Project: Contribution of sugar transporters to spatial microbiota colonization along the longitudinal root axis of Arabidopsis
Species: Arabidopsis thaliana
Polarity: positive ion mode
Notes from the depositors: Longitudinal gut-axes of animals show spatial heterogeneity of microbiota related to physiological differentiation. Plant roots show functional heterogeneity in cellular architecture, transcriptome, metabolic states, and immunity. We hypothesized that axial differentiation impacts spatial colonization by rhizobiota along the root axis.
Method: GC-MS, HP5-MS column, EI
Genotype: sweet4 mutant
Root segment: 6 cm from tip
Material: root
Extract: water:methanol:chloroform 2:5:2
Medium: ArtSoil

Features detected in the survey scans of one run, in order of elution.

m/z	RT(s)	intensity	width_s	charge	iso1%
89.0	514	2.5e3	2	-	-
113.0	514	2.4e3	2	-	-
259.0	515	3.7e3	1	1	23
128.0	515	3.1e3	2	-	-
180.0	515	3.5e3	2	-	-
232.1	517	5.0e3	2	-	-
155.1	518	4.1e3	2	-	-
85.1	518	2.0e4	3	-	-
84.1	518	6.0e3	3	-	-
99.1	518	5.9e3	2	-	-
128.1	518	5.2e3	2	-	-
156.1	518	4.9e3	2	-	-
97.0	518	2.9e3	3	-	-
173.1	519	6.1e3	1	-	-
112.0	519	2.5e3	3	-	-
126.0	519	8.3e3	3	-	-
83.0	519	3.8e3	3	-	-
98.0	519	2.7e3	3	-	-
129.0	519	2.0e4	2	-	-
203.1	519	2.0e4	1	-	-
101.0	519	1.2e4	2	-	-
217.1	519	1.0e4	1	-	-
293.1	519	7.9e3	1	1	33
174.0	519	2.4e3	2	-	-
87.0	519	1.9e4	2	-	-
116.0	519	1.8e4	2	-	-
89.0	519	1.6e4	2	-	-
70.1	519	9.8e3	3	-	-
113.0	519	9.7e3	2	-	-
373.1	519	8.8e3	2	1	37
106.0	519	6.7e3	2	-	-
88.0	519	4.3e3	2	-	-
143.0	519	3.9e3	2	-	-
295.1	519	3.1e3	2	-	-
197.0	519	2.0e4	2	1	15
61.0	519	1.9e4	2	1	8
178.0	519	1.7e4	2	-	-
120.0	519	1.3e4	2	-	-
180.0	519	1.2e4	2	-	-
175.0	519	1.1e4	2	-	-
176.0	519	9.2e3	2	-	-
91.0	519	7.8e3	2	-	-
102.0	519	7.6e3	2	-	-
164.0	519	6.0e3	2	-	-
108.0	519	2.4e3	3	-	-
311.1	519	2.4e3	2	-	-
239.0	520	1.5e4	2	1	25
145.0	520	1.5e4	2	-	-
297.1	520	1.0e4	2	-	-
161.0	520	8.8e3	2	-	-
287.0	520	7.8e3	2	-	-
387.1	520	7.2e3	1	1	35
224.1	520	6.8e3	2	-	-
89.8	520	5.7e3	2	-	-
237.0	520	5.4e3	2	-	-
108.9	520	4.0e3	2	-	-
96.0	520	3.6e3	3	-	-
252.0	520	3.3e3	2	-	-
93.0	520	2.9e3	2	-	-
254.1	522	2.7e3	2	-	-
224.1	522	2.6e3	2	-	-
217.1	522	2.6e3	2	-	-
146.1	523	2.0e4	2	-	-
144.1	523	6.1e3	1	-	-
71.1	524	6.6e3	2	-	-
85.1	524	5.1e3	2	-	-
116.0	524	3.4e3	3	-	-
173.0	524	1.1e4	2	1	16
129.1	524	5.9e3	2	-	-
101.0	524	5.3e3	2	-	-
181.0	525	2.1e4	1	1	11
163.0	525	7.9e3	1	1	12
137.0	525	6.5e3	2	1	10
120.9	525	2.4e3	2	-	-
155.0	525	1.7e4	2	1	8
171.0	525	6.8e3	2	-	-
164.9	525	3.1e3	2	-	-
211.1	527	5.7e3	2	1	24
68.0	527	3.1e3	2	-	-
83.0	527	2.4e3	3	-	-
71.1	527	5.6e3	2	-	-
224.1	527	2.9e3	2	-	-
183.0	528	1.5e4	2	-	-
341.0	528	5.5e3	1	1	30
429.1	528	3.1e3	1	1	41
231.1	529	5.5e3	1	1	26
136.0	530	1.6e4	2	1	14
106.0	530	1.0e4	2	-	-
129.0	532	2.7e3	2	-	-
117.0	532	2.2e4	1	1	17
146.1	532	8.3e3	2	-	-
211.0	532	2.4e3	2	1	24
218.1	532	1.7e4	1	-	-
219.1	532	1.3e4	1	-	-
132.0	532	6.0e3	2	-	-
220.1	532	4.5e3	1	-	-
232.1	532	4.0e3	1	-	-
100.0	532	5.9e3	2	-	-
85.1	533	3.9e3	2	-	-
341.0	536	3.0e3	2	-	-
